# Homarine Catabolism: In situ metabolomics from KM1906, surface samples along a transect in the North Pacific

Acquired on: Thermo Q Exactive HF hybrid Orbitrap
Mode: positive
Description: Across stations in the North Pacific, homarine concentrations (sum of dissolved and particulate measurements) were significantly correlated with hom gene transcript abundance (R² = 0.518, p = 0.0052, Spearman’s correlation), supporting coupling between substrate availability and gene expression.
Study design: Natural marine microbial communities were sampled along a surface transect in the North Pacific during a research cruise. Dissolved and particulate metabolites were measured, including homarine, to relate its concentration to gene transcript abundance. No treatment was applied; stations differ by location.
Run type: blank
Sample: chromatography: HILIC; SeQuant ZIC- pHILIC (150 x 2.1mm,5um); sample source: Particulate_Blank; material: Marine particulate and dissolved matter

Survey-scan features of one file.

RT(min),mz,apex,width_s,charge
8.99,170.958,5.8e4,19,-
8.99,721.056,3.9e4,15,-
8.99,718.023,3.6e4,17,-
8.99,291.934,3.6e4,17,-
8.99,313.983,2.8e4,15,-
8.99,503.051,2.7e4,7,-
8.99,181.986,2.6e4,16,-
9.01,211.984,6.9e4,19,-
9.01,164.960,5.5e4,17,-
9.01,250.907,3.4e4,23,-
9.01,179.041,3.0e4,11,-
9.01,292.928,2.4e4,17,-
9.01,176.992,2.4e4,16,-
9.02,142.007,1.0e5,30,-
9.02,168.961,8.8e4,19,-
9.02,166.957,6.2e4,16,-
9.02,203.043,5.0e4,29,-
9.02,207.984,4.8e4,14,-
9.02,157.939,4.7e4,27,-
9.02,198.113,4.2e4,90,-
9.02,216.963,3.6e4,25,-
9.04,251.985,6.9e4,27,-
9.04,95.050,5.5e4,27,-
9.04,205.987,4.0e4,18,-
9.04,171.138,4.0e4,49,-
9.04,101.978,3.1e4,33,-
9.05,198.965,1.0e5,29,-
9.05,291.926,8.3e4,20,-
9.05,252.904,4.1e4,16,-
9.05,159.936,3.6e4,26,-
9.05,217.894,3.0e4,6,-
9.05,202.041,2.8e4,11,-
9.05,262.144,2.5e4,10,-
9.05,125.082,2.4e4,8,-
9.07,186.028,7.9e4,29,-
9.07,199.127,7.0e4,5,-
9.07,296.882,4.6e4,29,-
9.07,169.093,3.9e4,17,-
9.07,199.014,2.8e4,17,-
9.07,355.368,2.5e4,45,-
9.08,257.990,4.6e4,19,-
9.08,214.975,4.3e4,18,-
9.08,124.112,3.8e4,17,-
9.08,144.004,3.2e4,35,-
9.08,310.863,2.8e4,27,-
9.08,323.057,2.5e4,15,-
9.10,222.087,2.5e4,8,-
9.11,117.114,3.7e4,16,-
9.11,153.091,3.5e4,11,-
9.11,295.886,2.9e4,17,-
9.13,242.021,3.9e4,12,-
9.14,259.987,3.8e4,35,-
9.14,217.008,2.6e4,10,-
9.16,199.998,3.1e4,9,-
9.16,113.035,3.0e4,31,-
9.16,211.170,2.4e4,73,-
9.17,200.994,6.8e4,39,-
9.17,418.153,6.1e4,11,-
9.17,431.148,5.2e4,12,-
9.17,120.096,4.7e4,14,-
9.17,372.089,4.6e4,17,-
9.17,95.050,4.1e4,12,-
9.17,164.141,2.7e4,8,-
9.19,135.102,3.4e4,79,-
9.19,126.128,2.5e4,23,-
9.19,219.048,2.4e4,12,-
9.20,355.935,1.1e5,14,-
9.20,117.074,2.7e4,13,-
9.20,198.128,2.7e4,12,-
9.20,90.056,2.5e4,42,-
9.22,244.118,5.9e4,59,-
9.22,75.097,3.8e4,17,-
9.22,289.248,3.0e4,12,-
9.22,384.403,3.0e4,17,-
9.22,89.035,2.9e4,80,-
9.22,211.097,2.8e4,15,-
9.22,436.343,2.8e4,39,-
9.22,384.359,2.6e4,48,-
9.24,146.093,2.4e4,16,-
9.25,205.086,3.1e4,23,-
9.27,115.557,4.0e4,21,-
9.27,195.122,3.9e4,46,-
9.27,182.165,3.7e4,27,-
9.30,152.046,7.9e4,18,-
9.30,399.109,5.8e4,34,-
9.30,188.128,3.3e4,8,-
9.31,81.521,2.4e4,16,-
9.33,171.068,3.5e4,18,-
9.33,227.515,3.1e4,61,-
9.33,158.165,2.9e4,48,-
9.33,62.983,2.6e4,100,-
9.36,239.149,2.5e4,14,-
9.37,145.986,3.7e4,112,-
9.37,396.395,3.1e4,40,-
9.37,191.164,2.7e4,12,-
9.37,211.169,2.6e4,14,-
9.37,334.310,2.5e4,7,-
9.39,89.080,2.6e4,106,-
9.40,289.249,3.3e4,28,-
9.42,170.075,4.2e4,17,-
9.42,138.055,2.7e4,8,-
9.43,124.100,7.9e4,4,-
9.43,590.064,3.1e4,10,-
9.43,140.067,2.8e4,8,-
9.43,82.053,2.6e4,56,-
9.43,121.966,2.4e4,6,-
9.45,115.095,4.2e4,24,-
9.45,413.988,2.9e4,46,-
9.45,376.966,2.6e4,28,-
9.51,96.056,8.4e4,10,-
9.51,120.056,6.6e4,10,-
9.51,85.052,6.2e4,12,-
9.51,107.061,4.9e4,6,-
9.51,86.097,4.5e4,16,-
9.51,334.090,3.7e4,15,-
9.51,300.977,3.5e4,85,-
9.51,233.112,2.9e4,23,-
9.51,229.072,2.5e4,19,-
9.51,61.049,2.5e4,18,-
9.51,111.067,2.4e4,16,-
9.51,244.264,2.4e4,12,-
9.53,143.082,7.7e4,19,-
9.56,201.018,2.7e4,65,-
9.56,104.050,2.5e4,11,-
9.57,115.087,2.8e4,35,-
9.57,104.037,2.7e4,14,-
9.57,317.941,2.5e4,18,-
9.59,126.066,3.0e4,26,-
9.59,384.403,2.6e4,16,-
9.60,91.030,8.9e4,77,-
9.60,327.201,6.2e4,51,-
9.60,156.077,2.7e4,48,-
9.60,113.071,2.4e4,55,-
9.62,95.050,6.9e4,41,-
9.62,83.038,3.4e4,24,-
9.62,84.056,3.4e4,32,-
9.62,167.107,2.5e4,71,-
9.62,157.170,2.4e4,15,-
9.65,179.054,2.6e4,55,-
9.65,153.091,2.4e4,21,-
9.65,117.066,2.4e4,19,-
9.65,109.077,2.4e4,15,-
9.66,124.100,9.9e4,11,-
9.66,185.077,4.3e4,19,-
9.66,127.087,2.6e4,15,-
9.66,84.081,2.6e4,45,-
9.66,126.128,2.5e4,23,-
9.68,369.135,4.5e4,28,-
9.68,216.095,3.9e4,39,-
9.68,227.513,3.5e4,21,-
9.68,229.072,3.3e4,20,-
9.68,245.008,2.5e4,33,-
9.71,151.062,3.8e4,16,-
9.71,88.051,3.4e4,78,-
9.72,60.058,1.0e5,84,-
9.72,340.268,3.1e4,86,-
9.72,414.981,2.8e4,25,-
9.72,280.992,2.6e4,23,-
9.77,124.100,5.4e4,6,-
9.77,178.123,3.5e4,103,-
9.77,205.086,2.5e4,22,-
9.80,270.148,3.6e4,73,-
9.82,162.113,4.0e4,25,-
9.82,128.954,3.0e4,15,-
9.82,140.067,2.9e4,27,-
9.82,259.951,2.5e4,21,-
9.83,105.045,4.3e4,53,-
9.83,154.948,2.8e4,10,-
9.83,193.134,2.4e4,6,-
9.85,199.127,7.0e4,22,-
9.85,393.166,3.1e4,26,-
9.86,162.985,4.9e4,104,-
9.86,233.112,4.0e4,34,-
9.86,160.023,2.6e4,16,-
9.86,202.144,2.4e4,7,-
9.88,181.048,2.9e4,29,-
9.88,209.154,2.4e4,16,-
9.89,392.288,3.9e4,29,-
9.89,396.395,3.7e4,25,-
9.89,77.039,3.0e4,93,-
9.91,425.267,3.1e4,11,-
9.91,388.212,2.7e4,62,-
9.91,130.123,2.5e4,15,-
9.92,129.066,3.6e4,15,-
9.92,289.248,2.7e4,11,-
9.94,83.018,3.3e4,45,-
9.94,376.965,3.2e4,6,-
9.94,183.034,2.9e4,16,-
9.94,138.091,2.5e4,6,-
9.95,130.933,3.1e4,14,-
9.95,103.956,2.6e4,82,-
9.97,121.966,3.0e4,43,-
9.97,323.057,3.0e4,37,-
9.97,132.966,2.9e4,34,-
9.97,239.964,2.8e4,46,-
9.97,284.295,2.4e4,17,-
9.98,95.050,6.3e4,11,-
9.98,536.166,2.5e4,13,-
10.00,112.087,3.9e4,10,-
10.00,66.035,3.0e4,36,-
10.01,95.546,5.1e4,37,-
10.01,359.139,4.6e4,41,-
10.03,164.126,6.6e4,53,-
10.03,117.066,3.0e4,22,-
10.04,102.128,8.3e4,108,-
10.04,89.108,7.0e4,128,-
10.06,154.948,2.4e4,7,-
10.07,229.199,4.7e4,29,-
10.07,236.149,4.6e4,15,-
10.07,318.975,3.8e4,48,-
10.07,166.050,3.2e4,12,-
10.07,215.088,3.1e4,20,-
10.07,104.908,2.9e4,33,-
10.09,120.973,5.1e4,62,-
10.09,181.122,3.7e4,6,-
10.09,252.144,3.1e4,22,-
10.09,166.139,2.8e4,26,-
10.09,199.054,2.8e4,6,-
10.09,227.201,2.5e4,9,-
10.10,203.139,3.2e4,18,-
10.10,376.965,2.9e4,14,-
10.10,184.145,2.9e4,11,-
10.12,413.988,3.6e4,24,-
10.12,229.072,2.8e4,20,-
10.14,234.070,4.5e4,20,-
10.14,187.144,3.9e4,35,-
10.14,317.941,3.0e4,21,-
10.14,126.128,2.8e4,8,-
10.14,243.207,2.7e4,25,-
10.15,160.023,3.8e4,6,-
10.15,121.958,2.7e4,16,-
10.15,253.965,2.7e4,18,-
10.17,204.053,9.6e4,76,-
10.17,166.136,8.3e4,35,-
10.17,415.113,4.0e4,32,-
10.17,199.181,4.0e4,42,-
10.17,100.040,2.7e4,27,-
10.18,397.972,3.1e4,13,-
10.18,157.170,2.7e4,16,-
10.20,61.049,3.2e4,45,-
10.20,294.206,2.7e4,36,-
10.21,97.017,6.3e4,64,-
10.21,227.516,3.6e4,18,-
10.21,106.038,2.6e4,5,-
10.21,87.064,2.6e4,15,-
10.21,366.373,2.5e4,13,-
10.23,83.038,3.5e4,41,-
10.24,227.512,3.3e4,19,-
10.26,314.147,2.8e4,36,-
10.27,110.072,5.7e4,15,-
10.27,153.077,2.7e4,34,-
10.29,85.052,6.1e4,8,-
10.29,96.056,5.0e4,17,-
10.29,137.057,4.7e4,7,-
10.29,86.097,3.1e4,9,-
10.29,125.096,2.7e4,5,-
10.29,172.097,2.6e4,9,-
10.30,96.045,5.9e4,11,-
10.30,136.062,4.3e4,35,-
10.30,70.041,3.4e4,11,-
10.30,84.056,3.3e4,13,-
10.30,216.006,2.9e4,35,-
10.32,91.030,8.5e4,12,-
10.32,142.080,7.0e4,14,-
10.32,97.040,6.3e4,18,-
10.32,149.112,4.0e4,45,-
10.32,97.051,2.7e4,11,-
10.33,167.047,8.8e4,73,-
10.33,120.056,4.6e4,23,-
10.33,97.065,2.8e4,20,-
10.35,245.008,2.8e4,8,-
10.35,150.113,2.7e4,34,-
10.36,227.514,4.0e4,12,-
10.36,135.102,3.2e4,55,-
10.36,227.175,2.9e4,25,-
10.38,357.099,3.6e4,101,-
10.38,115.087,2.9e4,46,-
10.38,203.139,2.8e4,4,-
10.38,80.980,2.5e4,19,-
10.39,111.068,6.2e4,5,-
10.39,328.978,3.9e4,26,-
10.39,236.074,3.0e4,28,-
10.39,159.149,2.6e4,17,-
10.39,184.145,2.5e4,8,-
10.39,284.295,2.5e4,22,-
10.41,411.989,6.4e4,210,-
10.41,334.090,2.6e4,14,-
10.42,183.034,2.7e4,21,-
10.42,108.045,2.6e4,11,-
10.42,142.048,2.5e4,6,-
10.42,154.948,2.5e4,19,-
10.44,314.147,3.3e4,16,-
10.44,209.154,3.0e4,21,-
10.44,117.066,2.7e4,10,-
10.44,89.035,2.4e4,14,-
10.45,95.050,6.2e4,12,-
10.45,242.020,3.3e4,25,-
10.45,153.077,2.8e4,8,-
10.45,219.048,2.8e4,17,-
10.45,185.077,2.7e4,11,-
10.47,103.087,3.0e4,33,-
10.47,115.060,2.8e4,36,-
10.47,167.061,2.8e4,11,-
10.48,216.095,4.1e4,66,-
10.48,121.958,3.0e4,8,-
10.48,229.072,2.9e4,7,-
10.48,304.993,2.8e4,8,-
10.48,203.139,2.6e4,11,-
10.50,165.064,8.7e4,51,-
10.50,271.275,4.1e4,57,-
10.50,253.965,4.1e4,16,-
10.50,384.403,2.8e4,7,-
10.50,166.139,2.6e4,4,-
10.50,109.077,2.5e4,8,-
10.50,106.038,2.4e4,9,-
10.51,60.058,1.0e5,10,-
10.51,159.030,4.3e4,28,-
10.51,265.177,3.5e4,26,-
10.51,89.060,3.3e4,9,-
10.53,358.202,3.8e4,29,-
10.53,101.108,3.8e4,46,-
10.53,429.016,2.6e4,11,-
10.54,150.113,4.3e4,9,-
10.54,83.039,2.7e4,8,-
10.56,340.083,6.3e4,32,-
10.56,233.981,3.9e4,56,-
10.56,241.004,3.5e4,77,-
10.56,164.982,3.2e4,42,-
10.56,112.087,3.2e4,25,-
10.56,232.984,2.9e4,25,-
10.56,219.990,2.8e4,6,-
10.56,140.067,2.4e4,11,-
10.57,329.280,3.5e4,26,-
10.57,115.558,3.5e4,50,-
10.59,308.990,2.6e4,16,-
10.61,183.035,2.6e4,13,-
10.62,230.175,2.7e4,10,-
10.62,202.144,2.4e4,8,-
10.64,323.057,3.7e4,16,-
10.64,336.123,3.3e4,49,-
10.64,219.047,2.5e4,5,-
10.64,106.053,2.4e4,10,-
10.65,229.199,3.4e4,32,-
10.65,128.107,3.1e4,10,-
10.65,101.028,2.7e4,13,-
10.65,332.186,2.5e4,15,-
10.67,85.077,4.2e4,16,-
10.67,253.965,3.8e4,17,-
10.67,201.018,3.7e4,17,-
10.67,320.109,3.6e4,82,-
10.67,164.136,3.3e4,66,-
10.67,229.072,3.0e4,5,-
10.67,334.090,2.9e4,19,-
10.67,234.077,2.8e4,7,-
10.67,77.039,2.7e4,42,-
10.68,95.050,6.9e4,11,-
10.68,101.071,4.9e4,24,-
10.68,215.089,2.8e4,6,-
10.70,396.395,4.5e4,12,-
10.70,265.177,2.7e4,9,-
10.70,103.956,2.7e4,11,-
10.70,172.097,2.6e4,15,-
10.71,228.232,3.5e4,13,-
10.71,227.512,3.5e4,20,-
10.71,239.964,3.1e4,27,-
10.71,178.083,2.6e4,5,-
10.74,83.018,4.3e4,63,-
10.74,220.070,3.7e4,26,-
10.74,100.040,2.8e4,9,-
10.76,252.144,7.6e4,18,-
10.76,105.034,3.1e4,68,-
10.76,438.998,3.1e4,51,-
10.76,140.144,3.0e4,12,-
10.76,101.028,2.8e4,10,-
10.77,392.288,3.6e4,76,-
10.77,115.087,2.6e4,6,-
10.79,111.056,5.2e4,45,-
10.79,105.045,4.5e4,45,-
10.79,396.037,3.9e4,133,-
10.79,199.169,3.7e4,77,-
10.79,203.139,3.6e4,11,-
10.79,178.123,3.6e4,19,-
10.79,199.181,3.1e4,48,-
10.79,91.042,3.1e4,62,-
10.79,121.958,3.1e4,9,-
10.79,73.066,2.9e4,56,-
10.79,106.053,2.6e4,14,-
10.79,123.117,2.4e4,9,-
10.80,165.064,9.8e4,29,-
10.80,105.074,8.5e4,34,-
10.80,142.080,6.3e4,4,-
10.80,124.100,4.3e4,11,-
10.80,215.107,4.0e4,13,-
10.80,542.940,3.3e4,13,-
10.80,198.149,2.6e4,22,-
10.80,196.062,2.6e4,8,-
10.80,150.113,2.5e4,22,-
10.82,343.055,8.6e4,17,-
10.82,255.087,8.4e4,15,-
10.82,64.017,7.8e4,44,-
